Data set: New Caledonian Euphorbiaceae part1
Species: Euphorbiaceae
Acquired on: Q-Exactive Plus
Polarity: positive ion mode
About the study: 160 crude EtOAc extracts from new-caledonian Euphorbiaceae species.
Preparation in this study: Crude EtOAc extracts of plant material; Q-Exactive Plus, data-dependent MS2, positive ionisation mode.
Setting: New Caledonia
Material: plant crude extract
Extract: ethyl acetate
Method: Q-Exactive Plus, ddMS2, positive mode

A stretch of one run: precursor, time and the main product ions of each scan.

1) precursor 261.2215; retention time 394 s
55.0549:16 67.0549:47 69.0705:20 79.0548:53 81.0704:81 83.0861:19 91.0547:19 93.0703:98 95.0860:68 105.0702:24 107.0859:83 109.1015:30 119.0857:26 121.1014:100 123.1171:15 131.0857:23 133.1013:23 135.1169:83 145.1014:27 147.1168:28 149.1325:62 159.1169:23 161.1324:27 163.1481:48 173.1327:24 215.1795:31 243.2108:49 261.2213:63

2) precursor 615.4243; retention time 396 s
63.9290:9 121.0628:6 207.1357:14 208.1434:28 305.2083:14 306.2138:3 329.2453:5 403.2823:27 404.2873:3 513.3919:100 514.3954:19 553.4252:5

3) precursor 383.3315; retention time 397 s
67.0549:12 69.0705:19 81.0704:59 83.0860:12 85.0653:19 93.0703:29 95.0860:92 105.0702:51 107.0859:55 109.1015:58 119.0858:100 121.1014:75 123.1170:19 133.1013:51 135.1169:50 137.1326:13 145.1010:16 147.1169:45 149.1325:42 159.1170:32 161.1325:73 163.1482:34 173.1327:15 175.1482:55 187.1484:14 189.1638:23 191.1794:56 203.1793:23

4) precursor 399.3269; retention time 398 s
69.0705:14 81.0705:37 93.0704:25 95.0860:100 105.0703:15 107.0859:38 109.1016:49 119.0859:30 121.0652:25 121.1014:58 123.1171:18 133.1013:25 135.1170:50 147.1169:28 149.1326:40 159.1169:14 161.1325:21 163.1480:21 173.1325:12 175.1481:15 177.1276:22 189.1636:16 191.1431:14 191.1796:45 195.1383:15 209.1537:11 217.1953:12 311.2946:46

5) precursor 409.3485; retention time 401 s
69.0708:39 81.0707:37 83.0862:25 93.0706:22 95.0863:67 105.0706:24 107.0862:46 109.1019:53 119.0861:35 121.1018:42 123.1175:24 133.1018:45 135.1173:31 145.1015:22 147.1173:46 149.1331:25 159.1174:26 161.1331:25 163.1486:19 173.1331:18 175.1488:19 177.1646:22 187.1488:26 189.1644:100 201.1648:16 203.1802:25 283.2067:18 409.3492:34

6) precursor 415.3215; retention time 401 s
81.0705:54 93.0704:38 95.0861:100 105.0704:22 107.0860:58 109.1016:69 119.0860:45 121.1016:70 123.1171:26 133.1014:48 135.0809:33 135.1171:84 145.1014:35 147.1170:55 149.1326:64 159.1171:62 161.1328:40 163.1119:28 163.1483:44 173.1327:76 175.1485:29 177.1276:53 187.1487:35 189.1642:36 191.1434:86 195.1385:33 205.1591:41 397.3109:31

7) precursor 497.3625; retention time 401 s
69.0706:65 81.0705:51 89.0601:23 93.0704:32 95.0862:80 105.0703:33 107.0858:51 109.1017:50 119.0861:36 121.1018:39 131.0858:24 133.1017:30 135.1169:31 145.1017:38 147.1171:39 159.1166:38 161.1333:33 171.1171:27 173.1329:65 175.1482:26 185.1325:23 187.1484:21 265.1949:35 267.2107:72 283.2065:37 343.2278:32 465.3355:57 497.3666:100

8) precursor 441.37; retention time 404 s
69.0706:56 81.0704:56 83.0861:31 93.0704:31 95.0860:100 105.0701:24 107.0859:60 109.1015:76 119.0856:33 121.1014:74 123.1170:36 133.1012:33 135.1171:57 137.0595:19 137.1324:19 145.1012:27 147.1169:41 149.1326:46 159.1167:31 161.1327:38 163.1483:48 173.1327:28 175.1482:28 177.1639:19 189.1636:21 191.1797:30 201.1636:21 203.1799:18

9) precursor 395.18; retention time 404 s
57.0706:3 81.0706:3 95.0861:3 98.0969:100 99.1003:3 182.1542:18 311.1177:51 312.1204:6

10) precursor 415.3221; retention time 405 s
69.0705:23 81.0705:55 93.0704:43 95.0860:100 105.0704:30 107.0860:64 109.1016:71 119.0859:58 121.1016:78 123.1170:34 133.1015:59 135.0806:28 135.1171:73 145.1013:38 147.1171:51 149.1328:53 159.1168:51 161.1327:46 163.1121:35 173.1327:59 175.1487:32 177.1278:49 187.1485:34 189.1640:25 191.1433:75 201.1637:25 205.1593:25 397.3082:23

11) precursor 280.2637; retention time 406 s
55.0549:26 57.0706:27 63.8935:16 67.0549:42 69.0705:66 71.0861:18 81.0704:85 83.0860:62 93.0704:21 95.0860:100 97.1016:43 100.0761:13 107.0858:20 109.1015:68 114.0917:21 119.0858:18 121.1013:23 123.1171:29 133.1013:26 135.1169:23 137.1323:14 147.1169:20 149.1325:16 161.1323:16 163.1481:14 175.1485:13 245.2265:35 263.2368:25

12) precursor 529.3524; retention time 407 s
81.0702:5 83.0860:4 89.0599:4 95.0858:6 107.0855:5 121.0646:5 177.0893:8 191.1044:8 217.1204:23 231.1343:9 257.1503:7 261.1460:6 271.1659:6 297.1820:100 298.1873:8 329.2088:22 447.2887:6 451.0270:5 463.3211:7 465.2946:22 466.2999:6 497.3248:6 529.3585:7

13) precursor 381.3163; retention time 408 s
69.0705:10 81.0705:25 89.0603:14 93.0702:12 95.0860:34 105.0703:12 107.0859:26 109.1016:27 119.0858:22 121.1014:26 123.0809:12 123.1171:16 133.1013:26 135.1170:23 145.1012:11 147.1169:25 149.1327:19 151.1119:100 159.1170:22 161.1326:25 163.1483:15 173.1328:15 175.1483:30 177.1278:11 187.1478:10 189.1642:17 203.1798:19 381.3157:22

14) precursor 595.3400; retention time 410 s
480.2177:18 481.2151:4 494.2328:6 495.2418:30 496.2486:20 497.2528:3 511.2727:66 512.2758:13 513.2549:7 513.2789:6 529.2839:100 530.2872:17 531.2993:41 532.3028:8 571.3314:5

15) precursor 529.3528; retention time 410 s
65.0987:8 80.0241:3 109.1021:4 159.0785:5 160.0866:3 175.1103:5 177.0901:5 185.0957:4 203.1059:3 217.1216:4 229.1212:100 230.1250:10 243.1360:3 261.1480:22 271.1682:3 297.1844:4 311.1986:9 327.1934:10 329.2101:6 345.2050:5 395.2576:10 447.2900:10 463.3152:3 465.3007:26 479.3083:3 497.3302:4

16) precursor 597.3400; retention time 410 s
481.2216:10 482.2158:21 483.2144:4 495.2382:6 496.2448:19 497.2415:38 498.2465:21 511.2714:5 512.2775:30 513.2705:64 514.2686:14 515.2524:6 529.2854:7 530.2885:43 531.2820:100 532.2957:33 533.2974:43 534.3005:9

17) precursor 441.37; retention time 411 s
57.0710:14 67.0553:12 69.0710:20 81.0710:75 82.0743:21 83.0866:15 93.0710:8 95.0866:100 96.0899:32 107.0866:14 109.1022:49 110.1055:21 119.0867:9 121.1022:13 123.1179:48 124.1212:22 135.1179:11 137.1335:78 138.1369:46 149.1335:9 173.1346:8 175.1497:8 199.1497:8 200.1530:9 213.1655:12 214.1687:14 216.1844:8 394.3576:12

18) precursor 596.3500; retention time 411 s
303.0911:4 480.2193:23 481.2229:10 482.2169:7 494.2349:8 495.2434:38 496.2491:37 497.2492:19 498.2497:8 511.2752:71 512.2789:39 513.2714:34 514.2443:5 515.2736:4 529.2864:100 530.2899:57 531.2939:71 532.3055:24 533.2988:18

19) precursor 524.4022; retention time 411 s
55.0553:4 60.0819:6 67.0554:6 69.0711:7 79.0553:4 81.0709:11 86.0975:21 91.0552:5 93.0709:11 95.0865:9 104.1080:72 105.0708:7 105.1116:3 107.0868:7 109.1023:9 119.0867:5 121.1023:3 125.0006:8 133.1021:4 135.1179:4 145.1023:3 147.1183:3 184.0746:100

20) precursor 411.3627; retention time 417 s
57.0706:53 69.0706:74 71.0862:51 81.0704:78 83.0861:51 85.1017:39 95.0860:100 107.0859:60 109.1015:83 119.0859:48 121.1014:56 123.1171:42 133.1014:73 135.1170:49 145.1013:61 147.1170:75 157.1013:69 159.1170:95 161.1325:54 173.1326:43 185.1325:52 187.1481:47 199.1482:39 211.1483:54 213.1638:38 239.1794:46 253.1953:57 393.3521:69

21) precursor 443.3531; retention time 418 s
55.0549:9 69.0705:34 71.0862:24 81.0704:30 83.0497:10 83.0861:9 93.0703:19 95.0860:22 97.0652:36 97.1016:18 107.0859:30 109.1015:21 111.1172:8 121.1015:27 123.1171:76 133.1014:10 135.1170:10 139.1119:7 145.1011:7 147.1168:12 149.1326:100 150.1356:8 161.1327:8 163.1481:8 167.1432:62 301.2162:17 327.2321:12 341.2470:9

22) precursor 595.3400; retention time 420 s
63.9608:8 245.0482:5 261.0788:10 262.0862:25 263.0938:6 273.0901:5 280.0970:21 281.1052:14 294.0764:48 298.1067:5 436.2260:5 447.2169:5 448.2292:4 449.2362:26 450.2424:20 451.2518:25 463.2521:13 465.2675:64 466.2712:14 467.2838:100 468.2873:20 491.2571:13 511.2723:19 513.2833:4 529.2834:10 530.2907:4 531.2995:35 532.3024:6

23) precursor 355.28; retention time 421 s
55.0550:13 57.0707:13 64.0087:17 67.0550:37 69.0707:31 81.0706:61 83.0862:28 93.0705:24 95.0861:65 97.1017:22 107.0860:25 109.1017:46 119.0858:17 121.1017:34 123.1172:29 133.1015:18 135.1173:21 137.1327:11 147.1171:17 149.1327:19 161.1327:21 163.1483:16 175.1486:13 189.1642:10 245.2270:20 263.2370:16 308.9001:16 355.2827:100

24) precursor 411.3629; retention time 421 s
69.0708:26 81.0708:52 83.0864:20 93.0708:28 95.0864:100 105.0707:19 107.0863:68 109.1019:64 119.0863:30 121.1019:60 123.1175:26 133.1018:30 135.1175:41 145.1021:15 147.1175:27 149.1332:57 159.1175:21 161.1332:37 163.1489:95 175.1489:33 177.1647:37 187.1490:21 189.1646:50 191.1806:19 201.1646:15 203.1804:41 393.3540:14 411.3659:20

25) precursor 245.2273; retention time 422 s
57.0708:12 63.8875:14 67.0550:37 69.0707:22 79.0551:21 81.0707:50 83.0863:12 91.0550:25 93.0706:46 95.0862:67 105.0705:25 107.0862:43 109.1017:31 119.0861:46 121.1017:65 123.1174:17 133.1017:69 135.1172:32 137.1329:11 147.1172:59 149.1330:32 161.1329:77 162.1360:9 163.1485:38 175.1487:51 189.1643:23 203.1802:11 245.2272:100

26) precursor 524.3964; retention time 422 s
55.0551:30 57.0707:8 63.8948:50 63.8986:10 67.0551:47 69.0707:66 79.0551:47 81.0707:100 83.0864:10 91.0549:45 93.0706:83 95.0497:15 95.0863:72 105.0705:50 107.0862:81 109.0654:9 109.1018:53 117.0707:8 119.0863:39 121.1020:39 131.0866:18 133.1018:30 135.1171:25 145.1018:23 147.1173:20 159.1176:23 161.1336:9 184.0738:9

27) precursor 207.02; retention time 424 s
95.0863:3 107.0863:5 115.9647:100 116.9723:3 133.1017:5 133.9752:21 135.1174:11 147.1174:3 184.0022:3 189.1645:9

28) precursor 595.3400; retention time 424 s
64.0378:13 245.0475:12 245.0834:8 261.0782:15 262.0858:25 263.0940:8 271.0748:5 277.1104:4 280.0970:22 281.1048:16 290.0937:5 294.0764:45 432.1971:13 434.2103:7 436.2289:6 447.2195:10 448.2265:5 449.2359:72 450.2408:21 451.2515:28 452.2566:8 463.2522:13 465.2679:35 466.2696:5 467.2834:100 468.2860:18 469.2615:5 515.2677:6

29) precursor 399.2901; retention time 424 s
69.0707:4 95.0861:3 121.0652:22 161.0965:5 175.1121:4 217.1591:100 218.1624:10 297.1854:6 381.2795:6

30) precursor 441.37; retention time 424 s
81.0705:100 93.0704:41 95.0861:94 105.0704:30 107.0859:78 109.1016:77 119.0859:49 121.1015:94 123.1172:31 133.1014:75 135.1171:65 145.1013:40 147.1171:46 149.1328:39 159.1170:52 161.1326:45 163.1484:29 173.1325:33 175.1485:58 187.1482:31 189.1640:39 191.1801:40 199.1483:33 201.1642:44 203.1796:54 204.1831:42 293.2266:32 311.2375:28

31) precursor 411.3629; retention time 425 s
69.0706:15 81.0705:35 83.0862:12 93.0704:25 95.0861:100 105.0703:14 107.0860:62 109.1016:53 119.0860:26 121.1015:57 123.1172:24 133.1014:23 135.1170:46 145.1016:10 147.1172:24 149.1326:43 159.1172:12 161.1328:28 163.1483:81 173.1326:9 175.1484:29 177.1640:28 187.1486:15 189.1641:39 191.1795:15 201.1642:12 203.1796:30 411.3647:12

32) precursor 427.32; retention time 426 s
69.0705:29 81.0704:100 83.0860:19 93.0702:37 95.0859:78 105.0701:17 107.0858:49 109.1014:58 119.0856:23 120.0808:20 121.1013:86 123.1169:22 133.1012:44 135.1168:45 137.1322:19 145.1011:17 147.1169:33 149.1325:41 159.1170:31 161.1324:45 163.1481:30 175.1482:39 187.1485:19 189.1634:26 201.1640:28 207.1376:20 269.2253:18 315.2318:23

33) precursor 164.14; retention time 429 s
72.9378:19 90.9482:9 107.0859:3 113.9641:77 131.9745:24 147.0441:4 164.1435:100

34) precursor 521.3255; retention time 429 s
134.0343:1 147.0419:26 148.0455:1 304.1649:27 305.1684:3 477.2624:1 521.3250:100

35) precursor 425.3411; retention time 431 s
69.0704:30 81.0702:50 85.0651:28 93.0701:26 95.0857:100 107.0856:58 109.1012:85 119.0854:39 121.1011:62 123.1167:53 133.1009:51 135.1166:54 137.1322:21 145.1009:29 147.1165:46 149.1322:56 159.1165:36 161.1322:48 163.1479:27 173.1322:33 175.1478:35 187.1478:32 189.1633:28 191.1427:22 191.1791:21 201.1634:35 203.1791:24 215.1787:30

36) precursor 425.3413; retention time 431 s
69.0704:30 81.0703:50 85.0651:47 93.0701:37 95.0858:100 105.0699:22 107.0856:69 109.1012:82 119.0855:59 121.1011:83 123.1168:56 133.1009:68 135.1166:76 145.1010:48 147.1165:58 149.1322:73 159.1166:50 161.1322:65 163.1477:38 173.1322:46 175.1478:55 177.1636:28 187.1478:48 189.1635:37 191.1424:24 201.1634:45 205.1584:20 215.1791:39

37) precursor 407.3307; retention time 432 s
69.0704:23 81.0703:50 85.0652:41 93.0702:25 95.0858:92 105.0701:24 107.0857:66 109.1013:71 119.0856:49 121.1012:62 123.1168:39 133.1010:56 135.1167:50 145.1010:53 147.1166:53 149.1324:43 159.1167:57 161.1322:58 163.1478:36 173.1323:57 175.1479:48 185.1322:22 187.1479:100 189.1635:43 201.1635:63 203.1793:28 215.1792:56 407.3257:33

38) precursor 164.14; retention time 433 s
72.9376:18 90.9480:8 107.0857:2 113.9637:73 131.9741:22 147.0438:9 164.1431:100

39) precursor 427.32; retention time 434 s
55.0550:9 57.0708:22 63.8984:11 69.0707:100 81.0706:19 83.0862:27 85.0654:7 93.0707:9 95.0862:30 105.0705:7 107.0861:20 109.1018:19 119.0860:11 121.1017:18 123.1173:15 133.1016:14 135.1172:20 145.1015:14 147.1171:12 149.1329:17 159.1173:12 161.1327:10 163.1487:6 173.1330:7 185.1330:7 189.1646:7 381.3160:36 427.3198:20

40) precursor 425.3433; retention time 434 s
63.9317:27 69.0706:62 81.0705:58 83.0862:26 85.0654:35 93.0703:26 95.0861:100 105.0705:25 107.0860:63 109.1017:80 119.0859:43 121.1016:72 123.1172:43 133.1015:58 135.1171:63 145.1015:35 147.1171:49 149.1329:55 159.1172:51 161.1328:60 163.1484:43 173.1327:36 175.1486:45 187.1487:38 189.1640:36 191.1799:27 201.1642:44 215.1798:31

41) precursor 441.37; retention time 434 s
64.0395:25 69.0706:32 81.0705:60 83.0862:25 93.0705:38 95.0861:100 105.0704:24 107.0860:67 109.1016:88 119.0860:47 121.1015:86 123.1172:43 133.1014:55 135.1172:64 137.1328:23 145.1013:23 147.1170:48 149.1329:31 159.1172:38 161.1329:46 163.1484:24 173.1325:23 175.1485:32 187.1481:20 189.1642:36 191.1801:30 201.1642:27 203.1797:40

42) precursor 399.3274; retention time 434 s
63.9717:13 69.0706:16 81.0706:60 93.0705:28 95.0861:100 105.0704:15 107.0860:45 109.1017:52 119.0861:20 121.1016:44 123.1171:19 133.1015:37 135.1171:58 145.1012:13 147.1172:34 149.1328:49 159.1171:19 161.1328:21 163.1483:18 173.1328:20 175.1485:15 177.1277:24 189.1643:12 191.1438:22 191.1797:50 203.1798:14 269.2266:13 296.2954:14

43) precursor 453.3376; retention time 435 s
69.0706:28 81.0705:32 93.0705:30 95.0861:78 105.0706:28 107.0862:49 109.1017:46 119.0859:47 121.1016:51 123.1171:32 133.1018:38 135.1172:60 145.1020:21 147.1174:41 149.0964:28 149.1329:40 161.1328:30 175.1486:71 177.1638:31 187.1484:23 189.1641:100 201.1644:31 203.1438:52 203.1799:33 213.1644:22 217.1595:24 407.3337:28 453.3406:31

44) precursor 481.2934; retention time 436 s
89.0602:11 133.0862:4 355.2246:100 356.2275:17 481.2920:74

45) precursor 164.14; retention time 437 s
72.9377:18 90.9482:7 107.0860:2 113.9640:69 131.9744:19 147.0440:9 164.1434:100

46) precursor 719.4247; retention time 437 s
94.0267:1 159.0769:1 163.0478:1 301.1761:1 344.2206:1 370.1990:8 371.2036:1 441.2360:19 442.2395:2 719.4241:100

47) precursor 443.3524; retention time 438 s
69.0706:44 81.0704:58 83.0860:30 93.0703:26 95.0860:100 97.1017:22 105.0701:17 107.0859:50 109.1015:82 119.0858:28 121.1014:64 123.1171:43 133.1013:46 135.1170:53 137.1328:29 145.1015:17 147.1167:38 149.1326:46 159.1164:23 161.1325:38 163.1480:23 175.1480:24 177.1637:32 189.1634:19 191.1793:47 201.1637:18 203.1797:23 407.3301:17

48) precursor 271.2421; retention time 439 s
57.0706:40 69.0706:42 71.0862:28 81.0704:64 93.0703:46 95.0860:76 105.0703:43 107.0859:57 109.1015:51 119.0857:47 121.1013:51 123.1171:70 131.0856:28 133.1013:59 135.1170:72 145.1014:40 147.1169:48 149.1326:31 158.1541:24 159.1169:36 161.1325:43 173.1324:50 175.1483:39 187.1482:90 189.1638:29 201.1638:35 215.1796:69 271.2419:100

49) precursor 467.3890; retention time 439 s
67.0549:19 69.0705:24 81.0705:46 83.0861:15 93.0704:20 95.0860:76 105.0702:29 107.0859:53 109.1015:100 119.0857:45 121.1015:59 123.1170:37 133.1013:38 135.1168:55 137.1326:13 147.1169:57 149.1326:36 159.1169:32 161.1325:59 163.1481:24 173.1324:14 175.1482:23 187.1481:22 189.1638:78 191.1793:65 203.1795:61 215.1795:14 217.1955:37

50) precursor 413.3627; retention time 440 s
55.0550:46 57.0342:32 57.0706:100 60.0451:22 64.0901:9 67.0549:25 69.0705:97 71.0862:59 79.0548:7 81.0704:50 83.0860:89 85.1017:32 93.0703:19 95.0859:53 97.0651:18 97.1016:65 107.0859:20 109.1015:31 111.0806:10 111.1171:19 121.1014:28 123.1170:14 125.0963:11 135.1169:23 139.1118:10 149.1326:16 163.1483:9 396.4199:14

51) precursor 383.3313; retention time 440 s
55.0549:13 67.0549:15 69.0704:25 81.0704:66 83.0860:15 85.0653:21 93.0703:32 95.0859:97 105.0702:43 107.0859:45 109.1015:52 119.0857:100 121.1014:64 123.1169:24 133.1012:53 135.1169:53 137.1325:21 145.1010:14 147.1169:42 149.1325:46 159.1167:26 161.1324:63 163.1481:16 173.1323:14 175.1481:58 189.1638:24 191.1795:68 203.1796:16
